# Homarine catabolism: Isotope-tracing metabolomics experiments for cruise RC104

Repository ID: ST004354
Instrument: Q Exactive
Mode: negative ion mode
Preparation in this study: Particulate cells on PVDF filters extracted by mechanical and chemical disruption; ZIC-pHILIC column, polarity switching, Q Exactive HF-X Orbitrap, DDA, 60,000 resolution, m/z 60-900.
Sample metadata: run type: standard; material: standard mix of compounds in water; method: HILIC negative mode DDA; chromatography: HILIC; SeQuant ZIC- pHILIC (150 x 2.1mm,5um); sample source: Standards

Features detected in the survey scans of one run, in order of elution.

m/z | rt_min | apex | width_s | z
113.034 | 4.39 | 1.6e4 | 16 | -
198.954 | 4.41 | 1.4e4 | 11 | -
115.006 | 4.43 | 1.2e4 | 18 | -
212.362 | 4.43 | 1.2e4 | 20 | -
78.966 | 4.43 | 1.1e4 | 14 | -
61.007 | 4.45 | 1.3e4 | 25 | -
63.991 | 4.45 | 1.2e4 | 15 | -
61.009 | 4.45 | 1.2e4 | 18 | -
136.050 | 4.47 | 5.9e4 | 5 | -
110.035 | 4.47 | 5.7e4 | 9 | -
122.035 | 4.47 | 5.2e4 | 8 | -
107.024 | 4.47 | 4.7e4 | 5 | -
124.050 | 4.47 | 4.5e4 | 6 | -
148.050 | 4.47 | 4.2e4 | 8 | -
97.039 | 4.47 | 3.7e4 | 8 | -
111.019 | 4.47 | 3.7e4 | 6 | -
108.019 | 4.47 | 3.5e4 | 8 | -
71.013 | 4.47 | 1.3e4 | 26 | -
158.955 | 4.47 | 1.1e4 | 6 | -
141.000 | 4.49 | 7.9e4 | 52 | -
61.017 | 4.52 | 5.5e4 | 16 | -
65.997 | 4.52 | 1.4e4 | 8 | -
333.119 | 4.52 | 1.3e4 | 20 | -
170.082 | 4.54 | 1.1e4 | 29 | -
337.330 | 4.54 | 1.0e4 | 44 | -
316.151 | 4.56 | 2.6e4 | 37 | -
61.001 | 4.56 | 2.2e4 | 25 | -
157.012 | 4.56 | 2.0e4 | 15 | -
74.023 | 4.56 | 1.4e4 | 17 | -
93.008 | 4.56 | 1.3e4 | 30 | -
211.278 | 4.58 | 3.7e4 | 8 | -
212.018 | 4.58 | 3.2e4 | 56 | -
101.980 | 4.58 | 1.7e4 | 87 | -
264.109 | 4.59 | 3.6e4 | 44 | -
136.027 | 4.59 | 2.4e4 | 19 | -
211.280 | 4.62 | 4.5e4 | 20 | -
250.037 | 4.62 | 1.2e4 | 17 | -
269.248 | 4.62 | 1.1e4 | 35 | -
131.035 | 4.64 | 1.2e4 | 7 | -
76.990 | 4.64 | 1.0e4 | 22 | -
420.104 | 4.66 | 1.7e4 | 30 | -
175.023 | 4.68 | 1.4e4 | 22 | -
149.046 | 4.68 | 1.4e4 | 10 | -
211.882 | 4.72 | 6.3e4 | 27 | -
300.870 | 4.72 | 2.3e4 | 30 | -
132.019 | 4.72 | 1.7e4 | 33 | -
134.035 | 4.74 | 4.0e4 | 11 | -
131.035 | 4.74 | 3.9e4 | 14 | -
445.642 | 4.74 | 2.0e4 | 22 | -
96.934 | 4.74 | 1.4e4 | 83 | -
318.737 | 4.76 | 4.6e4 | 28 | -
61.004 | 4.76 | 1.9e4 | 27 | -
648.244 | 4.76 | 1.2e4 | 25 | -
443.643 | 4.78 | 4.2e4 | 17 | -
292.140 | 4.78 | 2.9e4 | 27 | -
163.061 | 4.78 | 2.6e4 | 25 | -
173.082 | 4.78 | 1.8e4 | 7 | -
182.931 | 4.78 | 1.1e4 | 19 | -
117.091 | 4.78 | 1.0e4 | 6 | -
159.065 | 4.80 | 3.5e4 | 11 | -
78.966 | 4.80 | 1.3e4 | 11 | -
116.046 | 4.80 | 1.1e4 | 9 | -
217.835 | 4.82 | 3.3e4 | 35 | -
160.014 | 4.82 | 1.4e4 | 22 | -
215.837 | 4.84 | 5.6e4 | 38 | -
65.013 | 4.84 | 5.1e4 | 6 | -
121.051 | 4.84 | 4.7e4 | 25 | -
65.997 | 4.84 | 2.6e4 | 18 | -
77.968 | 4.84 | 1.0e4 | 5 | -
261.959 | 4.86 | 8.8e4 | 16 | -
157.015 | 4.86 | 7.3e4 | 11 | -
61.025 | 4.86 | 2.2e4 | 84 | -
127.075 | 4.86 | 1.2e4 | 15 | -
131.070 | 4.88 | 8.0e4 | 45 | -
230.139 | 4.88 | 4.0e4 | 30 | -
147.066 | 4.88 | 3.6e4 | 11 | -
142.050 | 4.90 | 4.7e4 | 28 | -
120.055 | 4.92 | 7.4e4 | 5 | -
105.044 | 4.92 | 7.0e4 | 16 | -
133.051 | 4.92 | 6.2e4 | 17 | -
123.055 | 4.92 | 5.9e4 | 9 | -
130.040 | 4.92 | 5.1e4 | 28 | -
136.050 | 4.92 | 5.0e4 | 10 | -
171.066 | 4.92 | 5.0e4 | 8 | -
148.051 | 4.92 | 5.0e4 | 17 | -
376.122 | 4.92 | 4.2e4 | 34 | -
107.024 | 4.92 | 3.8e4 | 5 | -
96.055 | 4.92 | 3.1e4 | 21 | -
93.008 | 4.92 | 2.4e4 | 28 | -
270.812 | 4.92 | 1.7e4 | 24 | -
212.018 | 4.92 | 1.6e4 | 8 | -
170.996 | 4.92 | 1.1e4 | 20 | -
103.027 | 4.94 | 4.1e4 | 7 | -
212.131 | 4.94 | 3.3e4 | 14 | -
149.027 | 4.94 | 1.1e4 | 8 | -
248.150 | 4.97 | 1.8e4 | 33 | -
63.991 | 4.97 | 1.8e4 | 8 | -
294.903 | 4.97 | 1.6e4 | 16 | -
101.980 | 4.97 | 1.2e4 | 7 | -
117.018 | 4.98 | 1.8e4 | 74 | -
61.027 | 5.00 | 1.5e4 | 15 | -
103.027 | 5.03 | 7.1e4 | 7 | -
211.913 | 5.04 | 2.2e4 | 9 | -
211.279 | 5.07 | 3.9e4 | 16 | -
100.761 | 5.07 | 1.6e4 | 7 | -
294.179 | 5.07 | 1.5e4 | 26 | -
137.035 | 5.08 | 1.5e4 | 9 | -
212.026 | 5.08 | 1.3e4 | 11 | -
157.011 | 5.08 | 9.7e3 | 7 | -
211.911 | 5.10 | 6.0e4 | 7 | -
212.237 | 5.10 | 5.1e4 | 11 | -
88.047 | 5.13 | 3.6e4 | 16 | -
156.028 | 5.13 | 2.1e4 | 24 | -
100.762 | 5.13 | 1.9e4 | 5 | -
163.062 | 5.15 | 2.3e4 | 16 | -
128.034 | 5.15 | 1.4e4 | 23 | -
135.043 | 5.17 | 8.3e4 | 30 | -
124.050 | 5.19 | 2.2e4 | 10 | -
297.153 | 5.19 | 1.5e4 | 26 | -
133.944 | 5.19 | 1.3e4 | 19 | -
61.036 | 5.21 | 6.4e4 | 15 | -
61.115 | 5.21 | 4.2e4 | 12 | -
125.899 | 5.23 | 1.4e4 | 18 | -
101.042 | 5.25 | 3.6e4 | 9 | -
212.133 | 5.25 | 2.6e4 | 7 | -
211.280 | 5.27 | 4.4e4 | 19 | -
194.939 | 5.27 | 1.2e4 | 12 | -
143.070 | 5.31 | 4.0e4 | 39 | -
180.957 | 5.31 | 2.6e4 | 9 | -
96.984 | 5.33 | 3.8e4 | 98 | -
212.123 | 5.33 | 1.7e4 | 149 | -
78.918 | 5.35 | 3.5e4 | 23 | -
204.913 | 5.35 | 3.3e4 | 33 | -
118.040 | 5.35 | 2.4e4 | 7 | -
215.082 | 5.35 | 1.9e4 | 27 | -
88.039 | 5.37 | 4.8e4 | 73 | -
101.041 | 5.39 | 6.7e4 | 10 | -
206.046 | 5.39 | 3.2e4 | 23 | -
68.013 | 5.42 | 5.1e4 | 13 | -
124.000 | 5.42 | 4.3e4 | 9 | -
124.050 | 5.42 | 2.8e4 | 8 | -
125.035 | 5.42 | 2.2e4 | 9 | -
154.946 | 5.45 | 2.1e4 | 28 | -
101.042 | 5.47 | 8.7e4 | 8 | -
123.901 | 5.47 | 5.3e4 | 37 | -
101.038 | 5.47 | 3.0e4 | 4 | -
101.005 | 5.51 | 7.6e4 | 5 | -
61.005 | 5.51 | 3.1e4 | 10 | -
244.905 | 5.51 | 2.3e4 | 13 | -
101.035 | 5.51 | 2.2e4 | 20 | -
212.131 | 5.53 | 4.3e4 | 34 | -
212.017 | 5.54 | 4.4e4 | 35 | -
105.045 | 5.56 | 6.7e4 | 7 | -
145.051 | 5.56 | 6.0e4 | 5 | -
134.035 | 5.56 | 5.1e4 | 16 | -
159.066 | 5.56 | 3.4e4 | 9 | -
113.047 | 5.56 | 2.8e4 | 6 | -
212.874 | 5.58 | 6.7e4 | 28 | -
211.279 | 5.58 | 6.6e4 | 11 | -
101.006 | 5.58 | 4.3e4 | 10 | -
148.112 | 5.60 | 6.5e4 | 16 | -
124.050 | 5.60 | 6.3e4 | 5 | -
148.051 | 5.60 | 5.3e4 | 7 | -
136.050 | 5.60 | 5.1e4 | 7 | -
123.055 | 5.60 | 4.7e4 | 5 | -
61.002 | 5.60 | 4.0e4 | 30 | -
150.066 | 5.60 | 3.7e4 | 7 | -
95.024 | 5.60 | 3.2e4 | 20 | -
117.018 | 5.60 | 2.9e4 | 18 | -
108.055 | 5.60 | 2.7e4 | 7 | -
292.192 | 5.62 | 4.2e4 | 32 | -
212.018 | 5.62 | 4.1e4 | 23 | -
101.037 | 5.64 | 6.9e4 | 30 | -
138.019 | 5.64 | 3.6e4 | 52 | -
61.013 | 5.70 | 5.0e4 | 29 | -
78.918 | 5.70 | 3.6e4 | 15 | -
130.040 | 5.72 | 6.0e4 | 9 | -
65.997 | 5.72 | 4.8e4 | 5 | -
95.024 | 5.72 | 4.4e4 | 9 | -
99.019 | 5.72 | 4.2e4 | 15 | -
169.097 | 5.72 | 3.2e4 | 26 | -
172.957 | 5.73 | 8.4e4 | 38 | -
61.036 | 5.73 | 6.3e4 | 6 | -
121.028 | 5.73 | 4.6e4 | 33 | -
199.170 | 5.73 | 3.3e4 | 17 | -
133.032 | 5.73 | 2.6e4 | 6 | -
136.051 | 5.77 | 7.8e4 | 9 | -
131.035 | 5.77 | 4.9e4 | 9 | -
212.132 | 5.77 | 4.0e4 | 60 | -
96.055 | 5.77 | 3.6e4 | 7 | -
82.048 | 5.77 | 3.2e4 | 10 | -
145.051 | 5.79 | 8.5e4 | 7 | -
123.055 | 5.79 | 5.9e4 | 13 | -
148.051 | 5.79 | 5.0e4 | 9 | -
61.026 | 5.81 | 5.2e4 | 18 | -
61.036 | 5.82 | 5.6e4 | 26 | -
101.011 | 5.82 | 5.6e4 | 22 | -
110.035 | 5.84 | 4.4e4 | 10 | -
61.014 | 5.86 | 5.4e4 | 11 | -
166.957 | 5.88 | 7.9e4 | 98 | -
